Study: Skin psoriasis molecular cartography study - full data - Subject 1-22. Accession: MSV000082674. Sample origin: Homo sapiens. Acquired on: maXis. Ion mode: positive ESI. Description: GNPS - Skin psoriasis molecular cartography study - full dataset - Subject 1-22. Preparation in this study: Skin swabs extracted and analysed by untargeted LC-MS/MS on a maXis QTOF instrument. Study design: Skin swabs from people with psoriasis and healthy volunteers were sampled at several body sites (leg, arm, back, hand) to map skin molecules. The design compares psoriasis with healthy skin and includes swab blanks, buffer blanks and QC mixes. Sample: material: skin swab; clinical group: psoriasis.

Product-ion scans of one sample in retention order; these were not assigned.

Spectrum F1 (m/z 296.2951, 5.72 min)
mz = [109.0646, 137.0935, 154.0587, 202.0935, 255.2788, 257.2430, 261.1761, 279.2306, 290.0940, 296.2985]
rel_int = [19, 9, 9, 11, 10, 13, 10, 14, 9, 100]

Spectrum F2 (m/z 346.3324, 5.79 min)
mz = [104.0511, 185.0555, 223.8358, 245.0920, 265.0819, 291.2691, 302.0318, 309.2623, 310.3102, 327.2633]
rel_int = [66, 52, 58, 65, 53, 70, 91, 82, 100, 50]

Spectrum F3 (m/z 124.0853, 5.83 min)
mz = [123.0878, 124.0322, 124.0859]
rel_int = [7, 14, 100]

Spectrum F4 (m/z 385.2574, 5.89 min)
mz = [93.0680, 198.1491, 200.9734, 213.1079, 219.0638, 360.2411, 363.1759, 367.2751, 368.3108, 385.2552]
rel_int = [13, 14, 12, 10, 11, 11, 9, 10, 18, 100]

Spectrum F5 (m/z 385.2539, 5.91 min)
mz = [119.0873, 125.1048, 181.0948, 209.1119, 245.0733, 326.3000, 349.2650, 368.3099, 383.2930, 385.2540]
rel_int = [5, 8, 6, 5, 8, 6, 5, 5, 6, 100]

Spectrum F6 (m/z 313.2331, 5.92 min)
mz = [131.0811, 139.0312, 175.0326, 192.1583, 195.1384, 253.1252, 261.2097, 280.2422, 293.2055, 313.2372]
rel_int = [11, 10, 9, 10, 12, 7, 9, 9, 10, 100]

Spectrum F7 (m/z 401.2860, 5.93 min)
mz = [124.0841, 175.0950, 224.2028, 238.0787, 267.0797, 289.0937, 296.2876, 389.2787, 399.1784, 401.2830]
rel_int = [9, 10, 8, 8, 9, 8, 15, 10, 32, 100]

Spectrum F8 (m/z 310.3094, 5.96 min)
mz = [111.0774, 121.0137, 122.1061, 141.0898, 169.1227, 229.1603, 253.1040, 281.2511, 308.2713, 310.3063]
rel_int = [13, 13, 16, 8, 13, 12, 9, 8, 9, 100]

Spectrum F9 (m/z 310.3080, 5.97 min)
mz = [96.0509, 211.1650, 247.2046, 277.2242, 291.1900, 293.2375, 293.3140, 295.1935, 295.2135, 310.3070]
rel_int = [13, 14, 11, 12, 12, 14, 11, 12, 12, 100]

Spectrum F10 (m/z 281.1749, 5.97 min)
mz = [111.1118, 167.1114, 211.0890, 219.2106, 221.1789, 231.1787, 238.9124, 263.1371, 279.2284, 281.1783]
rel_int = [16, 17, 14, 14, 18, 13, 21, 23, 24, 100]

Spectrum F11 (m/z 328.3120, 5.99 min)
mz = [167.1420, 197.0714, 280.2950, 310.3102, 311.3102, 311.3330, 312.1881, 326.1665, 326.2119, 328.3166]
rel_int = [5, 5, 11, 100, 17, 7, 6, 5, 4, 14]

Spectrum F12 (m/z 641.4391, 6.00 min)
mz = [177.0890, 193.1648, 283.1024, 309.2130, 399.2082, 456.2948, 623.4275, 624.4427, 639.4200, 641.4333]
rel_int = [26, 25, 27, 32, 23, 23, 100, 43, 70, 78]

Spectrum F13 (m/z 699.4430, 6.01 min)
mz = [95.0839, 165.0871, 227.1299, 230.0858, 415.2286, 509.2989, 696.4415, 697.4119, 697.4547, 699.4362]
rel_int = [5, 5, 10, 4, 5, 6, 4, 9, 16, 100]

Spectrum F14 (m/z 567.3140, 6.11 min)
mz = [95.0863, 133.0875, 159.0805, 202.0396, 211.1362, 272.2549, 277.1739, 379.2107, 565.3165, 567.3197]
rel_int = [11, 12, 11, 12, 19, 11, 11, 22, 45, 100]

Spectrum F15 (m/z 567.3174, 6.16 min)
mz = [189.1077, 255.1629, 337.1437, 379.2097, 393.2221, 446.2113, 565.3021, 565.3444, 565.3724, 567.3132]
rel_int = [8, 7, 8, 6, 10, 7, 11, 10, 10, 100]

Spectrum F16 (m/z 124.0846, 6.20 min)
mz = [83.0608, 115.9583, 117.9603, 124.0870]
rel_int = [18, 4, 13, 100]

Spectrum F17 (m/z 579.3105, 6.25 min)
mz = [111.1107, 147.0487, 209.0827, 291.2261, 302.1475, 309.2259, 391.2076, 405.2207, 577.3364, 579.3162]
rel_int = [9, 9, 17, 9, 14, 10, 14, 10, 44, 100]

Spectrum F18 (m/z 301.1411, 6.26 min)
mz = [97.0985, 133.1042, 143.0734, 183.1339, 228.1379, 245.2328, 266.2422, 282.2491, 284.2614, 301.1375]
rel_int = [12, 14, 16, 11, 12, 17, 10, 11, 10, 100]

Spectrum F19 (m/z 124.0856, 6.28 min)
mz = [95.0891, 107.0631, 124.0848]
rel_int = [18, 16, 100]

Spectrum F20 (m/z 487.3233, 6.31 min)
mz = [206.1090, 245.1399, 247.2008, 255.1230, 286.1811, 291.1996, 323.2593, 327.1894, 386.2651, 487.3231]
rel_int = [12, 12, 10, 12, 11, 10, 11, 14, 12, 100]

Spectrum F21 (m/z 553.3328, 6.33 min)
mz = [199.1321, 211.0955, 227.1269, 343.2437, 344.2592, 365.2286, 371.2462, 393.1170, 551.3574, 553.3343]
rel_int = [9, 15, 15, 12, 7, 13, 9, 9, 17, 100]

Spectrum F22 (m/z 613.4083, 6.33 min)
mz = [127.1096, 175.1434, 191.1799, 215.1406, 407.2938, 426.3143, 579.3936, 595.3939, 596.4036, 597.4386]
rel_int = [66, 40, 56, 42, 34, 30, 28, 100, 29, 32]

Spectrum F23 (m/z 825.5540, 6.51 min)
mz = [201.1380, 227.1404, 227.1640, 339.2036, 475.2634, 510.2838, 525.2437, 823.4603, 823.5364, 825.5555]
rel_int = [5, 4, 3, 4, 5, 4, 3, 7, 4, 100]

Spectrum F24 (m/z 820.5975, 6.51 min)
mz = [117.0881, 133.0833, 214.2238, 245.1332, 249.1428, 295.2016, 451.3155, 466.2860, 803.5623, 820.5983]
rel_int = [18, 17, 18, 17, 19, 14, 23, 16, 25, 100]

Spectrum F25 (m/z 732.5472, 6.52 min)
mz = [133.0784, 177.1101, 181.1213, 213.2270, 227.1239, 229.1451, 371.2369, 415.2285, 507.3387, 732.5537]
rel_int = [12, 17, 9, 11, 35, 10, 10, 15, 11, 100]

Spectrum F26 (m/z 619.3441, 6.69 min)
mz = [227.1257, 249.1075, 267.9409, 290.9266, 331.9582, 393.9695, 413.9660, 475.9905, 540.0049, 619.3475]
rel_int = [15, 21, 16, 15, 14, 18, 16, 15, 18, 100]

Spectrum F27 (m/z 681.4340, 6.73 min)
mz = [177.1042, 184.0708, 203.1369, 213.1097, 283.2587, 493.3360, 493.3665, 663.4171, 679.4282, 681.4335]
rel_int = [3, 9, 4, 3, 3, 7, 3, 3, 9, 100]

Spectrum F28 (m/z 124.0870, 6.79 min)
mz = [84.9609, 124.0852]
rel_int = [7, 100]

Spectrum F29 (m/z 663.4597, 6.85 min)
mz = [159.0779, 245.1282, 361.1986, 387.2375, 455.3566, 473.3599, 474.3561, 649.4008, 661.4279, 663.4661]
rel_int = [3, 4, 3, 3, 4, 7, 4, 3, 3, 100]

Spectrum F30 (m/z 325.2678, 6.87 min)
mz = [111.0798, 127.0757, 169.1612, 181.1302, 251.1616, 251.1965, 255.1515, 285.2719, 286.2813, 307.2664]
rel_int = [22, 20, 27, 22, 22, 26, 21, 20, 29, 100]

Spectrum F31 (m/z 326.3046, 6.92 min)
mz = [95.0867, 107.0827, 120.0566, 133.0990, 137.0914, 153.1344, 237.1186, 285.2709, 307.2631, 309.2731]
rel_int = [39, 28, 41, 43, 27, 44, 26, 25, 100, 43]

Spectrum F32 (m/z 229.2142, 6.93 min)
mz = [83.0484, 85.0995, 121.1054, 128.0426, 149.1319, 204.9632, 211.2101, 229.2133]
rel_int = [6, 13, 5, 5, 6, 5, 5, 100]

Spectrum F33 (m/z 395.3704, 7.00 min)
mz = [133.0877, 195.1239, 201.1677, 255.2113, 377.3222, 378.3320, 379.3351, 393.2558, 393.2944, 395.3672]
rel_int = [11, 11, 6, 13, 49, 10, 12, 5, 6, 100]

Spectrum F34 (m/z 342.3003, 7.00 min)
mz = [86.0575, 97.1044, 149.1352, 276.9156, 289.0916, 321.1339, 323.2466, 324.2874, 325.2938, 342.3036]
rel_int = [40, 25, 18, 19, 18, 28, 16, 87, 34, 100]

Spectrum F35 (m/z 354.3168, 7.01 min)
mz = [113.0799, 121.0945, 177.1284, 292.2744, 313.2945, 331.3077, 332.3108, 349.3132, 350.3264, 354.3177]
rel_int = [8, 7, 7, 8, 20, 100, 29, 10, 9, 78]

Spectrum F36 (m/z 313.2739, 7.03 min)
mz = [131.0910, 185.1551, 200.1805, 211.0966, 239.3016, 275.2693, 277.2574, 295.2523, 311.2517, 311.2780]
rel_int = [26, 22, 31, 37, 29, 30, 28, 30, 100, 27]

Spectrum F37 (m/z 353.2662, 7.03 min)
mz = [129.0751, 131.0890, 153.0870, 195.1748, 231.1428, 299.2854, 331.2999, 332.3012, 336.2904, 351.1783]
rel_int = [18, 14, 18, 14, 12, 13, 100, 27, 13, 12]

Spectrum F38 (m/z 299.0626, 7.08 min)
mz = [111.0810, 235.1611, 236.9891, 241.1098, 248.9869, 249.9825, 256.2696, 257.2745, 266.9967, 299.0613]
rel_int = [12, 11, 10, 14, 26, 11, 14, 15, 10, 100]

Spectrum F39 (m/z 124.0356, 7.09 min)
mz = [123.0933, 124.0359, 124.0867]
rel_int = [7, 13, 100]

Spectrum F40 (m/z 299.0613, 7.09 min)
mz = [100.1262, 160.0937, 169.0445, 256.2536, 265.0176, 267.0128, 267.9988, 283.0287, 284.0336, 299.0622]
rel_int = [7, 7, 7, 7, 10, 7, 8, 20, 10, 100]

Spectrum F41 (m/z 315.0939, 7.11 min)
mz = [225.0434, 266.9953, 281.0458, 283.0295, 284.0298, 285.0282, 299.0612, 300.0611, 301.0592, 313.2725]
rel_int = [9, 12, 8, 21, 11, 16, 87, 50, 34, 100]

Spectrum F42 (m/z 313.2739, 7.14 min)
mz = [225.0398, 257.2637, 266.9999, 281.0522, 283.0294, 284.0302, 299.0621, 300.0627, 301.0578, 313.2733]
rel_int = [10, 8, 19, 14, 25, 10, 100, 21, 10, 100]

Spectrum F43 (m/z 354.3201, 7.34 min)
mz = [117.0781, 131.0886, 139.1135, 251.2745, 313.2888, 314.3028, 331.2983, 332.3011, 333.3120, 349.3094]
rel_int = [6, 14, 7, 7, 22, 11, 100, 20, 12, 16]

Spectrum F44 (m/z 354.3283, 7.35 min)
mz = [97.0992, 107.0504, 117.0744, 288.2772, 313.2906, 331.3011, 332.3066, 333.2888, 335.2981, 349.3033]
rel_int = [7, 5, 6, 6, 21, 100, 17, 6, 6, 7]

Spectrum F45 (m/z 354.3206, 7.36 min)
mz = [97.1011, 117.0747, 131.0893, 245.2513, 313.2882, 314.2903, 331.3012, 332.3008, 349.3135, 354.3174]
rel_int = [8, 6, 7, 6, 7, 7, 100, 30, 19, 91]

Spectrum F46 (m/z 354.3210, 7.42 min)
mz = [103.0640, 127.1460, 131.0819, 135.0831, 147.0862, 148.0813, 164.1123, 313.2905, 331.3005, 354.3201]
rel_int = [19, 12, 10, 10, 14, 11, 10, 14, 92, 100]

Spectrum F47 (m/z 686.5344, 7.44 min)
mz = [89.0607, 133.0833, 177.1077, 203.1499, 357.3433, 382.1469, 385.2260, 669.5265, 670.5032, 686.5388]
rel_int = [14, 17, 19, 9, 10, 9, 16, 22, 18, 100]

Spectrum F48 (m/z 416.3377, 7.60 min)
mz = [125.0587, 143.0683, 267.2631, 381.2942, 399.3117, 399.9673, 400.3129, 401.3099, 414.2355, 414.4261]
rel_int = [78, 81, 23, 22, 100, 28, 37, 23, 23, 40]

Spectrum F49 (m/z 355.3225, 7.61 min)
mz = [99.0621, 113.0731, 157.0837, 313.2983, 331.3028, 332.3047, 333.2973, 349.3089, 353.3056, 355.3175]
rel_int = [24, 18, 17, 44, 100, 21, 24, 32, 18, 85]

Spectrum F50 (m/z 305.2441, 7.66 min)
mz = [231.1840, 247.0974, 285.1900, 302.7490, 305.2400]
rel_int = [15, 18, 21, 5, 100]

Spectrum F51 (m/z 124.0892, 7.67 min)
mz = [123.0913, 124.0368, 124.0871, 124.3116]
rel_int = [12, 23, 100, 2]

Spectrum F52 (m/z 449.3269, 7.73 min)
mz = [155.0629, 177.1074, 187.1482, 243.1699, 277.1595, 295.2573, 297.2581, 312.2894, 429.3477, 449.3225]
rel_int = [7, 7, 7, 7, 8, 7, 7, 7, 9, 100]

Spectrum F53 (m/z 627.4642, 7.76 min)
mz = [227.1296, 299.1991, 373.1877, 422.3515, 439.3608, 483.3728, 609.4637, 625.4101, 625.4500, 627.4634]
rel_int = [37, 44, 44, 44, 100, 40, 44, 37, 37, 65]

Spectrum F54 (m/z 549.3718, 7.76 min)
mz = [115.0766, 202.1679, 215.1647, 329.1678, 333.1909, 425.2203, 501.3455, 547.3609, 547.3939, 549.3772]
rel_int = [9, 10, 11, 8, 10, 8, 8, 22, 19, 100]

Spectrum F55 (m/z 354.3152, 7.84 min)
mz = [99.0667, 111.1208, 131.0844, 245.2279, 313.2865, 331.3030, 332.3018, 333.2991, 349.3084, 354.3169]
rel_int = [21, 10, 12, 11, 15, 100, 37, 11, 10, 97]

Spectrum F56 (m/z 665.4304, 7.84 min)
mz = [183.1014, 211.0955, 229.1127, 341.3140, 367.1495, 410.1774, 477.3190, 505.3376, 663.4384, 665.4243]
rel_int = [4, 10, 4, 4, 4, 4, 6, 10, 16, 100]

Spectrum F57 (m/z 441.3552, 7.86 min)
mz = [95.0842, 207.2172, 215.1734, 348.2085, 369.2703, 380.3402, 383.3089, 439.3436, 439.3975, 441.3534]
rel_int = [2, 2, 2, 2, 2, 2, 2, 11, 2, 100]

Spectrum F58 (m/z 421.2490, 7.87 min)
mz = [129.0758, 133.0851, 195.1236, 197.0003, 251.1332, 309.1315, 381.4145, 419.3646, 419.3985, 421.2436]
rel_int = [16, 48, 25, 41, 17, 36, 17, 24, 16, 100]

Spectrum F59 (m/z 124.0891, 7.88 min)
mz = [116.9782, 124.0859]
rel_int = [3, 100]

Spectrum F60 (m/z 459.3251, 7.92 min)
mz = [95.0813, 145.0485, 175.0142, 177.1661, 189.1088, 257.2048, 311.1382, 423.3858, 439.3970, 459.3231]
rel_int = [18, 12, 11, 15, 12, 11, 13, 20, 11, 100]

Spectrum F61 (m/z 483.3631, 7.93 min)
mz = [89.0603, 101.0727, 113.1242, 167.1012, 191.1083, 209.1172, 227.1305, 243.1028, 465.3600, 481.3813]
rel_int = [24, 25, 22, 24, 29, 100, 47, 23, 30, 27]

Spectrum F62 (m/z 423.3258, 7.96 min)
mz = [161.1317, 175.1492, 203.1748, 213.1599, 221.1829, 225.0898, 242.2004, 347.2599, 363.1843, 395.3727]
rel_int = [81, 98, 89, 69, 69, 100, 67, 69, 66, 64]

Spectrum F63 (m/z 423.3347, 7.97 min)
mz = [139.0733, 197.1342, 203.1727, 255.1286, 295.1479, 323.2373, 403.3373, 405.3685, 421.3337, 423.3376]
rel_int = [5, 5, 5, 5, 5, 5, 5, 5, 5, 100]

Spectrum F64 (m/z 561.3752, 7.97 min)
mz = [94.0665, 249.1102, 249.1515, 253.1852, 255.2675, 305.1337, 559.3468, 559.3724, 559.4042, 561.3766]
rel_int = [7, 35, 7, 7, 7, 14, 10, 9, 11, 100]

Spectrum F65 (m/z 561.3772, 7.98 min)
mz = [169.0894, 188.1145, 218.1942, 249.1112, 277.1942, 503.4062, 542.3824, 555.9586, 559.4101, 561.3792]
rel_int = [4, 10, 5, 15, 5, 5, 6, 4, 9, 100]

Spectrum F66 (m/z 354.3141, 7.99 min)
mz = [97.0475, 99.0616, 143.0887, 145.1082, 147.0812, 313.2883, 331.3047, 332.3061, 333.3177, 352.3273]
rel_int = [14, 9, 9, 13, 13, 27, 100, 21, 11, 9]

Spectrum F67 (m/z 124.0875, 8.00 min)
mz = [123.0935, 124.0386, 124.0872, 124.2155]
rel_int = [5, 8, 100, 3]

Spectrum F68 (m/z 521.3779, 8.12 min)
mz = [89.0626, 117.0923, 133.0838, 134.0895, 209.1132, 237.1501, 287.1451, 313.2697, 519.3596, 521.3787]
rel_int = [12, 13, 20, 11, 13, 11, 11, 18, 31, 100]

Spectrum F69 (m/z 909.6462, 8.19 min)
mz = [233.1741, 271.1241, 280.1850, 290.1545, 517.3490, 519.3749, 520.3679, 905.7107, 906.6975, 909.6479]
rel_int = [2, 2, 2, 2, 3, 5, 2, 2, 5, 100]

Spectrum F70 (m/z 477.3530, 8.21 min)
mz = [154.1242, 193.0848, 302.1578, 364.1724, 388.3051, 419.2435, 438.3398, 459.3470, 475.4157, 477.3508]
rel_int = [8, 10, 14, 7, 11, 9, 8, 7, 13, 100]

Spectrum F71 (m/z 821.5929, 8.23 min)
mz = [177.1304, 413.2699, 414.2646, 423.3299, 429.2355, 430.2449, 433.3181, 817.6741, 819.5710, 821.5948]
rel_int = [2, 2, 2, 2, 11, 4, 3, 3, 2, 100]

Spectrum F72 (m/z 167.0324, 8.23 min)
mz = [124.0876, 126.0768, 149.0246]
rel_int = [100, 13, 77]

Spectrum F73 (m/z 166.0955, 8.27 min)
mz = [120.0758, 122.9562, 123.0864, 124.0865, 166.0964]
rel_int = [3, 3, 5, 20, 100]

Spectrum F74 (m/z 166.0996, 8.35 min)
mz = [84.0411, 124.0672, 124.0854, 124.1061, 125.0881, 148.0868, 166.0961]
rel_int = [6, 6, 14, 2, 8, 4, 100]

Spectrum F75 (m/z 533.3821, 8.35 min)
mz = [95.0859, 239.1611, 277.1302, 283.1712, 350.7060, 407.3103, 436.3222, 515.3853, 530.4240, 533.3806]
rel_int = [4, 5, 4, 3, 4, 4, 4, 4, 4, 100]

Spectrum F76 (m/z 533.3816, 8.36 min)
mz = [149.0910, 167.1024, 209.1304, 210.1127, 359.2854, 495.4078, 516.8204, 531.3641, 531.3975, 533.3826]
rel_int = [4, 5, 7, 4, 4, 4, 4, 6, 4, 100]

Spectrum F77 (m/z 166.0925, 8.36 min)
mz = [123.0929, 124.0864, 139.0844, 143.9974, 148.0813]
rel_int = [26, 100, 18, 23, 13]

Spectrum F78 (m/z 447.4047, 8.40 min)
mz = [89.0605, 99.1164, 127.1454, 133.0919, 165.1316, 195.1237, 310.8420, 341.1685, 427.3589, 445.2977]
rel_int = [85, 95, 82, 100, 80, 95, 85, 80, 73, 68]

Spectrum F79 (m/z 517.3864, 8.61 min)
mz = [101.0733, 113.1316, 167.1433, 233.1154, 234.1230, 235.1314, 239.0968, 271.1414, 285.1310, 517.3817]
rel_int = [11, 5, 6, 54, 4, 5, 4, 5, 5, 100]

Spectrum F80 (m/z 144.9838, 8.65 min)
mz = [85.0375, 87.0195, 103.9527, 104.0440, 121.9649, 131.9610, 144.9804]
rel_int = [10, 15, 12, 82, 72, 15, 100]

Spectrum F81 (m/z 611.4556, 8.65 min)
mz = [190.0635, 191.1765, 232.1381, 293.1709, 305.2116, 308.3138, 411.3630, 551.4664, 577.4585, 609.4539]
rel_int = [52, 40, 58, 100, 38, 46, 46, 40, 81, 49]

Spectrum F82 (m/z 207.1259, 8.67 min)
mz = [104.0441, 124.0888, 149.0803, 162.0986, 165.1147, 166.0942, 166.1181, 167.1033, 189.1294, 207.1231]
rel_int = [8, 13, 6, 7, 62, 12, 5, 6, 5, 100]

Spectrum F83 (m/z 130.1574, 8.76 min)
mz = [129.1026, 130.0774, 130.0992, 130.1589]
rel_int = [11, 13, 10, 100]

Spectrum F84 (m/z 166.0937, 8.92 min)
mz = [123.8287, 124.0873, 125.0770, 148.0915, 151.0105, 166.0968]
rel_int = [1, 30, 5, 4, 2, 100]

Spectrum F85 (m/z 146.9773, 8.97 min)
mz = [104.0492, 105.9534, 107.1416, 107.9629, 121.9647, 123.9649, 124.9666]
rel_int = [53, 12, 4, 7, 16, 100, 31]

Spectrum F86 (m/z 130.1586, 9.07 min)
mz = [129.0648, 129.0948, 130.0603, 130.0810, 130.1568]
rel_int = [10, 9, 15, 21, 100]

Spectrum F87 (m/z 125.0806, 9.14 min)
mz = [97.0716]
rel_int = [100]

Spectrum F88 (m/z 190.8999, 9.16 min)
mz = [125.0672, 130.0175, 136.1071, 164.1441, 165.0627, 174.0633, 190.9014]
rel_int = [61, 71, 72, 72, 100, 18, 60]

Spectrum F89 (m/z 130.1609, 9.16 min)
mz = [87.0539, 121.9642, 130.1581]
rel_int = [9, 8, 100]

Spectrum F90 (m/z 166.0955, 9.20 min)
mz = [81.0416, 85.0491, 124.0859, 125.0748, 125.0947, 138.0896, 148.0809, 151.9447, 162.9915, 166.0974]
rel_int = [2, 2, 17, 3, 3, 1, 1, 1, 1, 100]

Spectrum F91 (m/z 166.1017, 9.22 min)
mz = [123.0895, 124.0855, 125.0744, 148.0912, 149.0719, 149.0883]
rel_int = [7, 100, 15, 10, 7, 7]

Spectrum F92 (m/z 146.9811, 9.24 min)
mz = [104.0433, 105.9529, 123.9648, 146.9795]
rel_int = [46, 21, 49, 100]

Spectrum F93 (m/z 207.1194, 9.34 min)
mz = [124.0853, 148.0850, 164.0771, 165.1096, 166.0965, 167.0856, 169.0692, 189.1051, 207.1223]
rel_int = [7, 10, 6, 50, 28, 10, 3, 6, 100]

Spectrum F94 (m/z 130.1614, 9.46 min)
mz = [85.0362, 87.0548, 130.1593]
rel_int = [5, 7, 100]

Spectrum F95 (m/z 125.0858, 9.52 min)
mz = [84.0815, 125.0868]
rel_int = [4, 100]

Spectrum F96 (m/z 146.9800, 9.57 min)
mz = [104.0466, 105.0471, 105.9521, 123.9642, 124.1618, 133.9640, 146.9797]
rel_int = [27, 32, 22, 100, 5, 11, 92]

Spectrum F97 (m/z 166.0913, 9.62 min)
mz = [83.0585, 124.0511, 124.0863, 125.0694, 125.0969, 126.0759, 148.0845, 151.0093]
rel_int = [9, 12, 100, 10, 16, 9, 11, 9]

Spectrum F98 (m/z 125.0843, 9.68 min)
mz = [124.0393, 124.0867, 125.0428, 125.0869]
rel_int = [1, 100, 1, 19]

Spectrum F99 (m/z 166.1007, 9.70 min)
mz = [84.0464, 124.0502, 124.0852, 125.0395, 125.0694, 125.0850, 126.0830, 148.0880, 166.0979]
rel_int = [3, 3, 15, 4, 6, 8, 4, 12, 100]

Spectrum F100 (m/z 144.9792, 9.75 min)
mz = [85.0372, 102.0675, 104.0444, 121.9660, 121.9910, 122.9638, 131.9621, 144.9803]
rel_int = [11, 10, 13, 100, 3, 9, 11, 100]

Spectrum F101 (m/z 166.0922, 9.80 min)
mz = [81.0377, 124.0874, 125.0657, 139.1193, 148.0798, 150.0168, 151.0133]
rel_int = [6, 100, 8, 3, 9, 11, 9]

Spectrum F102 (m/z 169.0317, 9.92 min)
mz = [82.0283, 112.0969, 151.0047, 152.0060, 169.0318]
rel_int = [30, 28, 23, 55, 100]

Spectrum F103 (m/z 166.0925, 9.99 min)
mz = [124.0861, 125.0728, 149.9288, 151.0110, 164.1955]
rel_int = [100, 11, 6, 4, 7]
